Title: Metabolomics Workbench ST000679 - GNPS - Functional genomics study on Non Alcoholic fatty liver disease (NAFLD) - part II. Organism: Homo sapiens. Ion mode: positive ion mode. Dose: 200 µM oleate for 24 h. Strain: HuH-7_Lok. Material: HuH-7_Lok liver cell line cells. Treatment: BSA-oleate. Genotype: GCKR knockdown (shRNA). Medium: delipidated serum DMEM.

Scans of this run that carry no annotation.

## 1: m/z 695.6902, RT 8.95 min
strong (>30%): 660.6006
medium (5-30%): 339.2896 340.2933 395.3527 396.3558 424.3876 678.6127
weak (<5%): 423.3854

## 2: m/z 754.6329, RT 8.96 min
strong (>30%): 672.6265 754.6332
weak (<5%): 431.3074 571.4835 613.5202 695.4518 695.4842 713.3605 713.3841 736.6101 736.6473

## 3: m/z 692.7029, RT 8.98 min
strong (>30%): 414.2689 692.6989
medium (5-30%): 59.0628 301.1419 302.1459 369.3383 413.2649 577.5197 657.5742 674.6761
weak (<5%): 339.2845 341.3058 363.2854 423.3818 634.6299 656.6502 675.5909

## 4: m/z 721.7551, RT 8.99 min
strong (>30%): 686.6160
medium (5-30%): 339.2898 340.2930 421.3677 422.3711 450.4025 704.6249

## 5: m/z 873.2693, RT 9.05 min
strong (>30%): 873.2691
medium (5-30%): 59.0621 184.0717 575.4934 855.7452
weak (<5%): 185.0732 339.2903 549.4496 549.4888 550.4585 561.4926 573.4488 573.4915 574.4677 575.5258 576.5090 577.5275 591.5148 601.5061 602.5311 603.5186 628.5245 786.6079 815.6411 837.7317 838.6998 855.7141 856.7506

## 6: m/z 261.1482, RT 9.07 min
strong (>30%): 98.9758 149.1021 158.9997
medium (5-30%): 99.9839 139.9960 141.0072 159.0291 159.9994 160.0391 200.0724 201.0698 202.0397 226.1875 243.2039 244.1501

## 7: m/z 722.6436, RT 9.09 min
strong (>30%): 423.3487 603.5325 722.6383
medium (5-30%): 59.0627 451.3792 522.5238 687.6195 705.6179
weak (<5%): 245.1889 540.5371 549.4823 704.6875

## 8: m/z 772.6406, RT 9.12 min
strong (>30%): 339.2871 473.3971 520.5073 737.6380 754.7056 755.6525
medium (5-30%): 184.0720 399.3672 518.4882 631.5660
weak (<5%): 419.3530

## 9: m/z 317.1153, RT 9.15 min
strong (>30%): 317.1132
medium (5-30%): 256.9644
weak (<5%): 102.0901 102.1286 154.9317 156.0370 216.1260 254.9310 258.2574 299.1762

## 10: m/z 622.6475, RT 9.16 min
strong (>30%): 622.6403
medium (5-30%): 254.2825 268.2977 604.6362
weak (<5%): 272.3024 282.3212 286.3005 354.3662 368.3882 604.5527 605.6205 620.6647

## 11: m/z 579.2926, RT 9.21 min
strong (>30%): 301.1414
medium (5-30%): 579.2913

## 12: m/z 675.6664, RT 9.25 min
strong (>30%): 360.3510 640.6262
medium (5-30%): 658.6366 675.6624
weak (<5%): 642.2889

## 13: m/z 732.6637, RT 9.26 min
strong (>30%): 184.0717 714.6987
medium (5-30%): 346.3475 347.3500 348.3487 369.3519 696.6849 715.5903 715.6182
weak (<5%): 383.3395 696.7098 730.2775

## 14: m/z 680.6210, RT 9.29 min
strong (>30%): 680.6201
medium (5-30%): 662.6714 663.4528
weak (<5%): 264.2674 265.2726 292.2984 293.3025 439.2026 495.2617 551.3241 607.3851 644.6569

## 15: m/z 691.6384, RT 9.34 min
strong (>30%): 301.1393 413.2658
weak (<5%): 409.3825

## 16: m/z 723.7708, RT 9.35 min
strong (>30%): 688.6309
medium (5-30%): 311.2581 312.2602 339.2887 340.2918 423.3822 424.3852 451.4143 452.4175 706.6384

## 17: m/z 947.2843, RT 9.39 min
strong (>30%): 947.2843
weak (<5%): 59.0628 604.5330 664.5101 912.7726

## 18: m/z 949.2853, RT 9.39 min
strong (>30%): 949.2841
weak (<5%): 59.0636 577.5125 641.5096 867.6766 946.7383

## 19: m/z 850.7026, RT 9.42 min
strong (>30%): 551.4650 577.5101
medium (5-30%): 505.4283 522.5242 549.4799 550.4883 563.4983 565.4897 576.5023 578.5231 591.5079 603.5305 815.6606 832.7524 833.7041
weak (<5%): 579.4961

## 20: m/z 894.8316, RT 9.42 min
strong (>30%): 576.5053 577.5101 603.5286 604.5380 605.5399 859.7640 877.7748
medium (5-30%): 575.5021 578.5242 579.5250 595.5175 602.5183
weak (<5%): 841.7585

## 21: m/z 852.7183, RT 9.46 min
strong (>30%): 563.5016 577.5162 579.4943
medium (5-30%): 167.0689 313.2717 339.2868 535.4739 537.4827 549.4891 551.4955 561.4814 565.4697 565.5123 578.5222 583.4664 591.5317 605.5487 607.5260 817.6561 817.7066 834.7531 835.6886 835.7253
weak (<5%): 524.5312 547.4686 580.5164 593.5121

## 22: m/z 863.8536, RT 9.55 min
strong (>30%): 604.5351 863.8432
medium (5-30%): 88.1130 197.0808 549.4937 550.4910 563.4686 564.4720 565.4782 576.5040 577.5314 578.5248 591.4967 591.5363 603.5345 758.7360 776.7388 846.7209
weak (<5%): 339.2930 552.5027 590.4935 781.7179 845.6676

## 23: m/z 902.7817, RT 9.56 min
strong (>30%): 603.5305 902.7902
medium (5-30%): 577.5001 629.5393 867.7367 885.7618
weak (<5%): 575.5072 579.4949 591.5272 601.5227 884.7682

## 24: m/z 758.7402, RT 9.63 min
strong (>30%): 740.7249 758.7299
medium (5-30%): 184.0723 374.3784 722.7150
weak (<5%): 369.3525 392.3894

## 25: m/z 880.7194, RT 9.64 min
strong (>30%): 563.4980 577.5185 591.5323 863.6888
medium (5-30%): 197.0805 313.2783 339.2922 534.4575 535.4701 549.4780 561.4864 565.5144 575.4847 575.5095 578.5140 579.5177 580.5069 581.5065 589.5173 593.5261 603.5370 605.5514 606.5140 607.5140 607.5387 795.6448 845.7616 863.7677

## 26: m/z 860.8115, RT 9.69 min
strong (>30%): 549.4875 575.5007 577.5190 843.7045
medium (5-30%): 88.1129 313.2732 339.2898 547.4725 561.4507 573.4858 587.4635 603.5322 825.6878
weak (<5%): 589.4792 601.5203

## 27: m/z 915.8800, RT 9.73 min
strong (>30%): 915.8815
medium (5-30%): 88.1130 575.5042 576.5085 578.5274 602.5234 603.5366 604.5394 615.4974 616.5053 828.7799 880.7500 898.7584
weak (<5%): 339.2880 522.5239 571.4647 574.4901 577.5215 591.5043 592.5023 601.5164 617.5163 628.5272 629.5435 630.5547 642.5233 644.5327 656.5697

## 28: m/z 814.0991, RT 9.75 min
strong (>30%): 184.0730 522.5219 545.4537 547.4744 629.5400
medium (5-30%): 205.1550 233.1911 514.4999 519.4260 533.4565 540.5518 543.4315 549.4944 561.4919 571.4605 573.4589 603.5381 786.7381 786.7712 797.6666
weak (<5%): 121.1052 217.2036 533.4810 549.4619 628.5408 778.6797

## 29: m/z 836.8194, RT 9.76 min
strong (>30%): 549.4853 577.5162
medium (5-30%): 88.1129
weak (<5%): 537.4472 551.5008

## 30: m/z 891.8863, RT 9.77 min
strong (>30%): 891.8793
medium (5-30%): 88.1128 522.5219 545.4530 546.4557 577.5131 578.5206 591.4974 592.4998 603.5335 604.5334 622.4884 804.7776 874.7363
weak (<5%): 540.5346 547.4695 550.4880 574.4873 576.5021 617.5128 618.5171 619.4744 620.4751 621.4872 624.5080 786.7691 856.7427 889.0424

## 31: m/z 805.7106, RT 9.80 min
strong (>30%): 522.5247 523.5275 534.4586 536.4757 541.5387 787.7733
medium (5-30%): 284.2948 482.4274 505.4251 505.5160 506.4269 507.4370 508.4433 519.4429 520.4407 533.4547 535.4706 540.5344 546.4579 547.4717 548.4739 560.4730 561.4888 562.4905 574.4911 576.5064 590.5232 788.6807

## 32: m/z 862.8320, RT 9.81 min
strong (>30%): 88.1132 575.5040 577.5193 603.5360
medium (5-30%): 549.4835 563.4721 563.5193 845.7308
weak (<5%): 589.4835

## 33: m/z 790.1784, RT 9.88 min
strong (>30%): 521.4545 547.4680 649.5150
medium (5-30%): 184.0721 285.2410 517.4255 519.4440 523.4661 545.4484 549.4828 573.4818 577.5115 605.5395 605.5626 771.7567
weak (<5%): 467.4181 491.4063

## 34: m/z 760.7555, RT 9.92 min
strong (>30%): 184.0729 742.7422
medium (5-30%): 374.3777 376.3937 724.7348 760.7574

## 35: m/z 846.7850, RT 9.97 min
strong (>30%): 546.4592 547.4657 548.4745 549.4787 573.4854 574.4901 575.4937 576.5048 577.5084 603.5239 829.7192
medium (5-30%): 312.2619 520.4435 521.4481 522.4580 523.4645 545.4548 551.4954 600.5068 601.5140 602.5206 604.5350 605.5399 811.7078
weak (<5%): 311.2591 339.2878 550.4878 629.5358

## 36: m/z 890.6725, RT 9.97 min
strong (>30%): 575.4971 577.5167 578.5200 579.5245 591.4938 603.5338 873.7372
medium (5-30%): 88.1134 102.1289 339.2888 549.4838 551.5005 576.5057 604.5314 605.5423 617.5079 619.5299 855.7311
weak (<5%): 313.2706 340.2911 589.4794 606.5508

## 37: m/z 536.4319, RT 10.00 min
strong (>30%): 281.0506 444.3735
medium (5-30%): 93.0769 119.0873 121.1007 133.0997 159.1124 171.1181 185.1348 189.1664 197.0790 198.0818 203.1815 209.1366 221.0804 239.1785 243.2072 253.1856 265.1952 269.2279 281.2271 293.2253 338.3037 341.0155 415.0325 503.1214 518.3627 519.1337

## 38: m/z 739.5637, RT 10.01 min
strong (>30%): 739.5645
medium (5-30%): 197.0814 440.4179 466.4223
weak (<5%): 175.1445 183.1692 231.2105 241.1190 411.3924 439.4153 439.4408 465.4196 465.4370 465.4597 466.4440 468.4654 494.4570 494.4734 578.4777 578.5330 689.5264 704.6650 707.5210 711.5532 721.7479 721.7908 722.6575 722.6917

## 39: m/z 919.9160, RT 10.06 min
strong (>30%): 575.5023 649.5171
medium (5-30%): 311.2390 573.4866 574.4904 604.5323 620.5247 621.4869 903.7347
weak (<5%): 339.2879 599.5001 650.5291 902.7675

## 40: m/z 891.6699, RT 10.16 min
strong (>30%): 88.1135 577.5155 578.5220
medium (5-30%): 89.1164 579.5339 580.5412 604.5396 605.5647 606.5493 874.7551
weak (<5%): 603.5319

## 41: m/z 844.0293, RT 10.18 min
strong (>30%): 545.4597 573.4868 575.5034
medium (5-30%): 339.2834 521.4506 547.4668 571.4631 574.4809 577.5166 601.5137 603.5315
weak (<5%): 521.4702 604.5422 827.7172 842.0642

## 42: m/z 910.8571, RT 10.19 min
strong (>30%): 573.4847 575.4989 587.5007 589.5155 601.5153 611.5015 613.5164 639.5310 892.8444 893.7560
medium (5-30%): 262.2531 339.2879 535.4739 547.4706 561.4864 563.5026 564.5039 565.5049 585.4871 599.4993 603.5317 610.5901 615.5280 625.5112 627.5306 641.5471 651.5302 875.7492

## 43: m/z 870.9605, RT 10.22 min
strong (>30%): 547.4709 601.5176
medium (5-30%): 233.1896 271.2421 289.2527 313.2736 549.4872 571.4717 573.4867 597.4864 599.5007 603.5329 853.7276
weak (<5%): 309.2420 835.7128

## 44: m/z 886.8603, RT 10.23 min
strong (>30%): 561.4835 562.4843 563.4906 575.4966 576.5046 577.5078 587.4987 589.5167 601.5126 614.5159 615.5273 616.5350 617.5371 869.7513
medium (5-30%): 550.4902 564.5051 565.5076 586.4901 588.5063 591.5266 599.5036 600.5041 603.5294 604.5947 613.5134 627.5301 851.7333 868.8398

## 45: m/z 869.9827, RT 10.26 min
strong (>30%): 547.4742 571.4757 601.5153 603.5366
medium (5-30%): 233.1891 271.2466 289.2578 313.2679 313.2845 523.4952 535.4720 545.4623 549.4838 561.4839 563.4996 573.4911 575.5051 577.5220 587.5079 597.4811 597.5198 599.5002 599.5316 625.5179 851.7209 853.6970 853.7230 853.7625

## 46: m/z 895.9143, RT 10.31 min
strong (>30%): 88.1139 613.6087
medium (5-30%): 89.1170 264.2501 264.2679 265.2692 547.4724 549.5060 550.4857 573.4868 573.5058 597.4923 612.6173 613.5049 627.5111 627.5457 827.7217 878.7599 879.7300 879.7544 892.9036

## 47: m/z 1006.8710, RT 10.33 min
strong (>30%): 1006.8726
medium (5-30%): 88.1149 102.1277 423.3505 627.5239 638.4612 848.7878 971.8941 989.7975
weak (<5%): 100.1084 135.1189 174.1220 199.1554 265.2485 289.2636 327.2438 577.5248 599.5128 603.5283 653.5378 689.6183

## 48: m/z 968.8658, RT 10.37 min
strong (>30%): 968.8563
medium (5-30%): 88.1132
weak (<5%): 575.5158 577.5140 603.5356 951.8000

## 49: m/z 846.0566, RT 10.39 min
strong (>30%): 547.4705 563.5032 577.5153
medium (5-30%): 523.4709 545.4585 546.4580 549.4807 573.4818 574.5181 575.4883 575.5074 576.4997 591.5252 603.5263
weak (<5%): 574.4919 575.5427 601.5236

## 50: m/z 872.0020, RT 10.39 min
strong (>30%): 549.4875 573.4860 603.5325
medium (5-30%): 548.4698 575.4933 599.5022 601.5103 602.5233 627.5317 855.7487
weak (<5%): 339.2850 547.4714 572.4738

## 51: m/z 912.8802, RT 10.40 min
strong (>30%): 575.5024 589.5173 603.5328 613.5174 627.5336 641.5481 895.7731
medium (5-30%): 275.2350 289.2505 325.2734 339.2889 549.4850 561.4857 563.5017 577.5174 587.5022 591.5334 601.5162 615.5330 625.5169 639.5320 877.7627 894.8597
weak (<5%): 271.2417 612.6026 629.5446 909.8850
